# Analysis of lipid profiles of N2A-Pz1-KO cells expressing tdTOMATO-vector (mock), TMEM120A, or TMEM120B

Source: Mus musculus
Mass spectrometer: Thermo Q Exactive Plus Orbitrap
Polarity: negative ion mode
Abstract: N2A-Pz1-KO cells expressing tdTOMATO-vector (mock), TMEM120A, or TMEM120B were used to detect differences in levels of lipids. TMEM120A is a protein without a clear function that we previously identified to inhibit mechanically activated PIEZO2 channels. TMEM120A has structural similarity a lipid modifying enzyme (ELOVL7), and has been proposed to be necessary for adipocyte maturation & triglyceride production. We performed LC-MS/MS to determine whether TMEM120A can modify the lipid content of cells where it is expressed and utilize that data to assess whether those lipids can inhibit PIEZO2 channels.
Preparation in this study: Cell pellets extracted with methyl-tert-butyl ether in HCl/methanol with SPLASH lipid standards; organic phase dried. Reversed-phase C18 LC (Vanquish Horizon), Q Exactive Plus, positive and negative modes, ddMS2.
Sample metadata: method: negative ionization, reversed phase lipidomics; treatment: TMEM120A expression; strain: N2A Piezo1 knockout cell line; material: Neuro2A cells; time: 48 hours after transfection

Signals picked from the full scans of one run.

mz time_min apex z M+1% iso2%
203.033 6.21 3.3e5 - - -
203.033 6.32 3.4e5 - - -
253.145 6.38 3.8e5 1 18 -
203.033 6.42 3.3e5 - - -
445.187 6.60 2.7e6 1 27 -
203.033 6.62 3.3e5 - - -
203.033 6.66 3.4e5 - - -
447.134 6.74 4.7e5 1 21 3
239.060 7.02 8.9e5 - - -
211.134 7.05 2.0e6 1 14 1
239.129 7.18 5.3e5 1 17 -
203.033 7.31 3.2e5 - - -
473.218 7.36 5.5e5 1 28 5
348.275 7.37 3.1e5 - - -
293.176 7.41 3.2e5 - - -
445.200 7.67 8.2e5 1 22 -
203.033 7.69 3.4e5 - - -
242.082 7.76 4.4e5 - - -
347.151 7.79 5.0e5 1 16 -
225.150 7.79 4.2e5 - - -
265.148 7.80 1.3e7 1 13 -
267.143 7.83 5.9e5 1 13 -
297.153 7.92 1.4e6 - - -
486.898 7.96 7.8e5 - - -
492.889 7.98 5.2e5 - - -
316.907 7.98 3.3e5 1 9 -
488.895 7.99 1.5e6 - - -
432.868 8.00 7.6e5 - - -
203.033 8.00 3.8e5 - - -
430.871 8.04 1.7e6 - - -
318.904 8.05 4.6e5 - - -
428.874 8.06 2.2e6 1 11 -
490.892 8.07 1.2e6 - - -
426.877 8.09 1.1e6 - - -
203.033 8.10 3.9e5 - - -
279.163 8.15 4.4e5 1 16 -
233.155 8.20 1.7e6 1 17 2
257.176 8.21 1.5e6 1 16 1
312.172 8.21 8.4e5 1 8 5
311.169 8.24 4.5e6 1 19 5
494.252 8.26 4.8e5 1 27 5
277.181 8.30 1.7e6 1 19 -
271.228 8.39 4.6e5 - - -
619.289 8.45 2.3e6 1 32 6
568.268 8.49 4.7e5 - - -
293.179 8.52 7.8e5 - - -
526.315 8.56 3.4e6 1 26 4
326.187 8.56 7.9e5 1 8 -
325.184 8.58 3.7e6 - - -
326.187 8.61 7.0e5 - - -
424.247 8.67 3.4e5 1 20 -
571.288 8.69 9.5e5 1 25 7
570.283 8.70 4.1e5 - - -
269.212 8.74 5.7e5 - - -
653.301 8.78 9.9e5 1 31 7
552.330 8.79 6.2e6 - - -
498.262 8.79 2.8e6 1 28 5
384.143 8.79 4.3e5 1 17 -
634.333 8.79 4.2e5 1 35 -
554.337 8.79 3.6e5 - - -
526.278 8.80 9.9e5 1 22 8
368.148 8.80 6.1e5 1 18 -
483.272 8.80 4.3e5 - - -
621.304 8.85 1.1e6 1 30 7
474.262 8.85 1.1e6 - - -
597.304 8.86 6.0e6 1 31 6
553.333 8.86 1.9e6 - - -
250.145 8.88 2.6e6 - - -
532.265 8.88 7.3e5 1 29 -
450.262 8.89 1.2e7 1 23 3
277.144 8.90 3.3e5 1 19 -
251.148 8.91 4.0e5 1 10 -
522.283 8.93 2.4e6 1 27 4
339.200 8.93 2.2e6 1 23 2
203.033 8.93 3.2e5 - - -
540.330 8.98 7.9e5 1 25 -
509.288 9.00 1.3e6 1 25 -
409.236 9.01 1.9e6 - - -
410.239 9.04 4.2e5 1 16 -
626.346 9.10 4.1e5 1 40 -
602.346 9.11 1.2e6 1 36 8
579.349 9.11 4.7e5 - - -
578.346 9.13 1.5e6 - - -
299.223 9.17 5.4e5 - - -
623.320 9.18 1.1e6 1 32 8
435.251 9.19 6.9e5 1 23 -
249.149 9.19 5.7e5 - - -
606.281 9.19 3.7e5 - - -
524.278 9.21 7.1e6 1 30 5
558.281 9.21 8.0e5 1 30 -
582.281 9.22 1.3e6 1 28 6
500.278 9.23 2.6e7 1 28 5
476.278 9.23 1.6e7 1 25 4
1001.567 9.24 3.2e5 1 56 -
299.259 9.25 4.6e5 - - -
664.284 9.25 3.7e5 - - -
464.278 9.32 9.4e5 1 30 5
628.362 9.36 4.1e5 1 40 11
395.256 9.40 7.5e5 1 23 -
554.346 9.41 1.9e7 1 30 6
636.349 9.41 9.4e5 1 33 7
540.330 9.41 4.3e5 1 34 7
213.186 9.42 9.4e5 1 16 -
599.319 9.43 8.8e6 1 29 6
264.160 9.43 1.2e6 - - -
473.282 9.44 3.9e6 1 31 5
604.361 9.44 6.5e5 1 36 9
526.293 9.48 7.3e6 1 30 5
200.174 9.51 4.2e5 1 10 -
524.299 9.51 3.3e6 1 29 -
297.243 9.51 5.3e5 1 25 -
452.278 9.52 2.0e6 1 22 4
973.630 9.54 3.6e5 - - -
584.296 9.57 4.5e5 1 37 -
502.293 9.58 1.3e7 1 27 4
269.212 9.58 5.6e5 1 21 -
511.303 9.58 5.0e5 - - -
625.336 9.58 5.3e5 1 34 -
227.054 9.61 3.7e5 - - -
489.277 9.61 3.5e5 - - -
580.362 9.62 2.3e7 1 31 6
587.405 9.62 2.7e6 1 29 -
566.346 9.63 5.0e5 1 36 7
1000.648 9.63 3.8e5 - - -
662.364 9.64 1.1e6 - - -
217.003 9.67 3.7e5 - - -
663.368 9.68 3.7e5 - - -
490.293 9.71 4.9e5 1 26 -
485.337 9.73 1.1e6 1 26 6
999.645 9.73 7.3e5 - - -
981.599 9.73 3.5e5 1 53 -
560.297 9.74 2.3e6 1 28 -
478.294 9.75 6.3e7 1 26 4
957.599 9.75 1.2e6 1 58 17
506.288 9.75 6.5e5 - - -
578.219 9.75 3.4e5 - - -
585.340 9.75 3.4e5 1 35 -
979.581 9.77 3.3e5 1 51 -
227.054 9.78 3.6e5 - - -
437.267 9.79 1.1e6 1 25 -
642.300 9.79 4.8e5 1 37 -
227.054 9.83 3.3e5 - - -
540.366 9.84 4.4e6 1 30 6
552.309 9.84 3.9e5 1 32 -
217.003 9.85 3.6e5 1 9 -
614.404 9.87 7.1e5 1 34 6
528.309 9.91 3.9e6 1 30 5
436.283 9.91 8.6e5 1 24 -
438.299 9.96 1.5e6 1 25 3
213.186 9.97 6.7e5 - - -
606.377 9.97 4.9e5 - - -
566.383 10.02 1.4e6 1 31 6
217.003 10.06 3.2e5 - - -
504.309 10.12 6.7e6 1 27 4
586.312 10.12 5.1e5 1 31 -
463.327 10.12 4.1e5 1 29 -
464.315 10.15 4.0e5 1 23 4
492.309 10.15 3.2e5 1 30 -
695.313 10.18 2.5e6 1 38 9
299.202 10.19 4.7e5 1 22 -
239.202 10.22 8.6e5 1 17 -
241.217 10.24 1.9e6 1 16 -
423.288 10.24 3.6e5 1 26 -
664.380 10.28 6.9e5 - - -
582.377 10.30 9.4e6 1 31 6
218.031 10.30 7.5e5 - - -
263.034 10.30 3.3e5 - - -
262.038 10.40 5.1e5 - - -
480.309 10.42 4.5e6 1 24 4
562.313 10.42 3.2e5 1 28 -
754.490 10.43 5.0e5 1 49 13
530.325 10.44 1.1e6 1 32 6
608.393 10.45 2.3e6 1 36 -
217.035 10.45 3.7e5 - - -
227.202 10.47 8.2e6 1 16 1
309.205 10.51 3.3e5 1 21 -
463.328 10.52 6.4e5 1 26 4
301.217 10.55 1.2e6 1 22 -
389.291 10.56 1.8e6 1 24 3
506.325 10.58 9.4e6 1 29 4
588.328 10.58 7.1e5 1 32 -
277.217 10.60 8.2e5 1 20 -
373.307 10.63 8.5e5 - - -
568.398 10.73 1.9e6 1 31 5
415.306 10.78 1.0e6 1 25 4
253.217 10.79 1.4e7 1 17 1
335.220 10.79 6.0e5 1 20 -
464.315 10.80 5.9e5 1 28 44
359.242 10.80 5.2e5 1 21 -
449.348 10.82 3.6e6 1 26 -
465.304 10.83 8.1e5 - - -
532.340 10.85 1.3e6 1 29 5
466.330 10.85 1.1e6 1 27 4
241.217 10.95 3.1e6 - - -
242.221 10.98 5.0e5 - - -
782.521 10.98 4.9e5 1 46 -
475.364 11.00 6.3e5 1 36 6
327.233 11.01 4.2e6 1 25 3
408.261 11.03 4.9e5 1 27 43
303.233 11.05 1.4e7 1 22 2
